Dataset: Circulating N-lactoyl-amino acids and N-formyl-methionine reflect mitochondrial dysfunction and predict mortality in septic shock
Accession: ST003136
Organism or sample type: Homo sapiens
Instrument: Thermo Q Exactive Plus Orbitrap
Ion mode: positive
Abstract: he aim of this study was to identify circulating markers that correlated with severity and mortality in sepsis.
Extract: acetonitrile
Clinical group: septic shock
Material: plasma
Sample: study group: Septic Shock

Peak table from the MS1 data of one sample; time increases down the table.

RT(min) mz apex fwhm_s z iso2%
4.66 80.049 4.5e5 6 - -
4.66 236.162 4.2e5 5 - -
4.66 261.181 3.7e5 5 - -
4.66 117.390 3.1e5 7 - -
4.66 334.159 2.9e5 7 - -
4.66 118.789 2.8e5 8 - -
4.66 607.312 2.5e5 7 - -
4.66 258.144 2.3e5 5 - -
4.66 294.214 2.2e5 6 - -
4.66 595.285 2.2e5 4 - -
4.66 117.389 1.9e5 8 - -
4.66 511.101 1.7e5 8 - -
4.66 247.201 1.6e5 6 - -
4.66 182.025 1.2e5 7 - -
4.66 283.163 1.2e5 5 - -
4.66 152.070 8.6e4 11 - -
4.66 92.037 7.9e4 23 - -
4.66 97.040 7.8e4 26 - -
4.66 367.150 7.3e4 11 - -
4.66 442.002 5.2e4 10 - -
4.68 317.207 4.5e5 6 - -
4.68 460.569 8.6e4 8 - -
4.68 613.359 7.0e4 10 - -
4.70 118.044 5.6e5 11 - -
4.70 118.130 5.3e5 6 - -
4.70 200.041 2.4e5 5 - -
4.70 129.102 2.0e5 4 - -
4.70 88.039 1.2e5 14 - -
4.70 201.131 7.9e4 17 - -
4.72 708.135 7.6e5 6 1 -
4.72 177.143 7.1e5 7 - -
4.72 110.071 7.1e5 13 - -
4.72 605.624 4.6e5 6 2 -
4.72 98.096 4.5e5 6 - -
4.72 88.076 4.4e5 10 - -
4.72 356.141 1.7e5 11 - -
4.72 392.045 6.1e4 5 - -
4.72 389.132 4.0e4 5 - -
4.74 177.134 6.0e5 11 - -
4.74 913.155 1.9e5 5 - -
